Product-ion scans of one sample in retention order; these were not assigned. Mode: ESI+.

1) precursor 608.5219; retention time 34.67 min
mz,I
191.1032,3
209.1182,35
237.1086,35
258.8135,3
293.1740,19
563.4650,100

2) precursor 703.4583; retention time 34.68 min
mz,I
341.0082,3
573.5125,4
703.4544,100

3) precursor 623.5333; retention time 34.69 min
mz,I
70.0662,4
115.0823,4
115.0922,5
129.0738,1
174.0393,1
215.0886,5
323.2617,6
341.2817,10
351.3050,3
369.2939,2
477.3093,7
491.3520,10
623.5372,100

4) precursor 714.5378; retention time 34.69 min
mz,I
89.0627,3
133.0857,5
185.0829,4
239.2413,4
269.2435,4
283.2650,100
383.3058,2
415.3246,3
441.3148,15
441.3364,2
469.3647,8
551.4668,3
551.5014,15
551.5399,4
697.5061,18
697.5323,7
714.5424,78

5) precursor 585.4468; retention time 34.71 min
mz,I
198.8650,1
585.4509,100

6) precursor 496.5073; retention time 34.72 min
mz,I
82.9487,3
212.2433,63
230.2498,28
283.1836,13
283.1991,19
283.2694,50
311.2935,82
496.5098,100

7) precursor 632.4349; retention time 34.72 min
mz,I
157.0870,20
185.0782,26
213.1087,7
213.1183,10
313.2629,11
345.1420,9
359.1662,30
441.3147,10
441.3316,5
441.3488,7
469.3546,100
632.4333,16

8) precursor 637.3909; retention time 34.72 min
mz,I
197.0779,2
381.1729,10
463.3152,2
637.3849,100

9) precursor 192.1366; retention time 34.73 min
mz,I
77.0413,6
78.0392,17
91.0530,15
91.0625,18
148.0231,46
149.0301,15
162.0388,100
163.0495,24
174.1053,33

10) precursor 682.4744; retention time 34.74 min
mz,I
119.0885,100
120.0859,38
682.4832,41

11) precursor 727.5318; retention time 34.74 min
mz,I
111.0415,2
119.0848,28
120.0916,11
413.3253,3
414.3158,3
454.3589,5
664.4725,2
682.4140,6
682.4792,88
727.5235,100

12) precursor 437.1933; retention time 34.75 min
mz,I
435.7984,6
437.1904,100
437.2293,3
437.2681,13
437.2998,8
437.3509,13

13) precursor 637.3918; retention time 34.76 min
mz,I
311.3164,2
463.2847,11
563.3524,3
637.3947,100

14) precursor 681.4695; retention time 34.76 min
mz,I
119.0857,91
561.3528,13
664.4705,14
681.4725,100

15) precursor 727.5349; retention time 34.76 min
mz,I
119.0860,9
120.0923,7
129.0525,3
413.3404,5
414.3343,4
454.3656,1
548.3732,5
548.4261,5
552.4954,5
552.5137,2
681.4574,3
682.4382,8
682.4691,37
682.4969,50
727.5418,100

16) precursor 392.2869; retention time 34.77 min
mz,I
57.0756,2
71.0840,1
71.0919,7
122.0312,1
149.0230,100
150.0261,43
346.3507,5
392.2854,10

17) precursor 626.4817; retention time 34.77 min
mz,I
133.0848,3
177.1173,5
283.2650,100
325.2785,2
609.4457,15
626.4820,37

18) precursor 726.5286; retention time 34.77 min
mz,I
79.0575,1
119.0870,32
129.0583,4
133.0628,3
135.0858,2
413.3256,9
453.3579,7
547.3808,11
547.4221,3
551.5157,5
561.3818,2
663.4349,3
681.4723,89
726.5320,100

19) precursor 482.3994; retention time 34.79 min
mz,I
89.0578,54
135.1168,100
227.1678,86

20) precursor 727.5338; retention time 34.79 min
mz,I
111.0444,3
119.0846,21
120.0903,7
129.0523,2
135.0856,1
413.3105,2
548.4045,20
664.4462,5
682.4661,62
727.5356,100

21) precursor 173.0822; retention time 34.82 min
mz,I
55.0311,3
56.0397,5
69.0445,12
71.0625,43
73.0004,12
76.0241,38
84.9842,5
88.0072,7
90.9020,12
90.9100,3
103.0302,43
129.0368,2
157.0789,7
158.0603,7
173.0834,100

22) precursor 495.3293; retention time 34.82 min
mz,I
193.1118,13
193.1226,4
235.1667,23
265.1438,20
284.2579,15
284.2734,15
323.1790,100
495.3334,27

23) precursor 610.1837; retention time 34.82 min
mz,I
73.0487,7
133.0146,1
147.0641,8
149.0441,2
207.0301,3
221.0851,23
223.0558,1
248.9895,3
250.9665,8
265.0158,3
266.9975,42
281.0485,31
326.9583,4
353.9380,2
355.0271,2
355.0683,100
371.1054,1
384.9503,6
400.9848,21
415.0391,14
489.0506,4
489.0685,2
577.1124,6
610.1803,66

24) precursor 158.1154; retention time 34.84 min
mz,I
55.0563,10
56.0566,37
57.9382,80
70.0671,20
77.0409,64
84.0824,6
91.0528,37
115.0594,90
129.0735,12
130.0593,40
142.0627,25
143.0715,100
156.0814,70

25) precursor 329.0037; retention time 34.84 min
mz,I
80.9742,12
98.9845,100
174.9942,16

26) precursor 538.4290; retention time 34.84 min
mz,I
73.0457,4
147.0683,3
149.0641,8
209.0334,2
221.0874,5
222.0678,3
223.0879,6
248.9936,17
267.0228,15
267.0305,6
281.0365,8
281.0515,30
282.0346,7
282.0534,15
283.0558,40
283.2634,100
326.9812,7
327.9772,7
328.9543,3
328.9850,3
342.0335,6
417.0359,13
505.0932,3
505.1136,22
521.1323,7
521.1633,7
521.3888,11
521.4114,7

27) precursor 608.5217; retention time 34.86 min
mz,I
111.0475,5
153.0547,15
209.1080,20
209.1216,32
219.1059,4
237.1014,19
237.1130,90
283.2633,4
293.1753,36
309.2694,9
507.4073,22
563.4481,100
563.4857,53

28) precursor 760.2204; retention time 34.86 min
mz,I
73.0451,2
147.0660,20
207.0268,24
221.0813,8
266.9995,18
281.0550,77
282.0460,14
282.0608,7
283.0330,14
283.0520,24
326.9597,25
328.9551,15
341.0016,16
341.0159,13
341.0329,5
342.0096,36
343.0116,41
355.0680,16
417.0329,100
431.0917,52
505.1037,19
505.1205,22

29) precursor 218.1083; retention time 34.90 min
mz,I
55.0552,1
68.0495,1
69.0327,3
70.0657,3
72.0829,3
73.0276,3
77.0412,2
81.0338,3
83.0517,5
84.0810,25
85.0284,2
86.0609,2
110.0989,4
112.0767,2
126.0944,8
128.1097,8
135.9236,7
138.0900,3
152.1055,3
156.1020,15
182.1117,10
200.0830,3
200.1277,100
200.1558,2
218.1067,8

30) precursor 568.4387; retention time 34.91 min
mz,I
87.0443,3
269.2387,23
283.2622,52
284.3007,35
300.2819,24
311.2837,100
312.3149,55
568.4457,49

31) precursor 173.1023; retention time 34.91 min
mz,I
56.0477,13
69.0492,28
71.0592,40
76.0222,100
84.9882,5
88.0042,5
90.9019,54
103.0299,77
129.0634,26
131.9278,19

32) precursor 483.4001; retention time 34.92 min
mz,I
69.0469,19
81.0733,20
97.1008,11
483.3959,100
483.4055,75

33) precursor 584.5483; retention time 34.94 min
mz,I
69.0732,6
177.1210,75
283.2599,48
300.2672,74
300.2966,25
311.3027,100
328.3203,51
371.2337,82
567.4454,67

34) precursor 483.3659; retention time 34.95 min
mz,I
69.0454,8
108.0849,6
119.0809,2
138.0875,14
483.3597,100

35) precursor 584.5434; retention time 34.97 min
mz,I
85.1046,6
242.8478,2
300.2661,18
311.2902,28
584.5404,100

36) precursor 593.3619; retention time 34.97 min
mz,I
73.0487,1
309.3272,18
310.3185,42
327.3293,3
327.3446,3
463.3125,7
593.3610,100

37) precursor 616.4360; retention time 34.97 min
mz,I
430.7007,5
616.4404,100

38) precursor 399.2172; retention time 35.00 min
mz,I
55.0574,20
57.0730,5
67.0527,22
111.1122,21
129.0545,23
133.0961,31
175.0191,100
241.1189,21
399.2195,53

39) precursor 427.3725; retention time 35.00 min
mz,I
69.0742,85
72.0864,43
110.0955,27
384.3565,100

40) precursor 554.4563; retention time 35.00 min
mz,I
71.0878,6
133.0880,22
281.0468,39
355.0547,49
537.4349,34
554.4596,100

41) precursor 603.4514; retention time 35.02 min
mz,I
80.9479,20
95.0933,5
440.3250,33
545.3322,49
568.3997,100

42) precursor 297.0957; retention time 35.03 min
mz,I
80.9465,8
164.9815,4
205.0202,18
248.9921,34
265.0190,100
279.2126,21
281.0479,31

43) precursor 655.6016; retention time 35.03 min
mz,I
100.0734,4
100.0826,2
399.3609,100
637.5977,56
655.6035,44

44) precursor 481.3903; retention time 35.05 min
mz,I
57.0739,11
481.3901,100

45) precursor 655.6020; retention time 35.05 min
mz,I
72.0830,1
100.0773,8
282.2803,7
283.2711,5
399.3288,6
399.3553,79
399.3862,3
594.5157,3
637.5564,5
637.5867,24
637.6102,4
655.5970,100

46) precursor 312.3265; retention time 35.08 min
mz,I
80.9510,64
99.0426,95
196.8600,100
312.3231,42

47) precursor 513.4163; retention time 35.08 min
mz,I
57.0761,7
283.2687,100
284.2607,75
284.2794,33

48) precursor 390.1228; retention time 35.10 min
mz,I
73.0467,30
75.0433,5
80.9532,8
251.9662,14
252.9685,14
267.0009,20
268.0052,15
268.9966,100
269.0111,15
344.3400,17
357.0610,51
357.0823,23

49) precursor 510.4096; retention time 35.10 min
mz,I
89.0638,13
309.2716,100
493.3935,63

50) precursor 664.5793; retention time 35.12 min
mz,I
115.0946,23
199.1288,60
256.8078,17
283.2673,18
283.2773,54
307.2589,28
439.2017,22
439.2216,89
440.1871,45
496.2652,95
496.2870,95
552.3243,100
608.3898,26

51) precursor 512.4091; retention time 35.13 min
mz,I
133.0854,9
177.1115,4
256.2480,17
256.2620,78
274.2787,13
283.2655,100
327.1932,22

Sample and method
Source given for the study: vinegar
MS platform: Agilent 5977B,  TripleTOF5600
Material: commercial vinegar
Dataset: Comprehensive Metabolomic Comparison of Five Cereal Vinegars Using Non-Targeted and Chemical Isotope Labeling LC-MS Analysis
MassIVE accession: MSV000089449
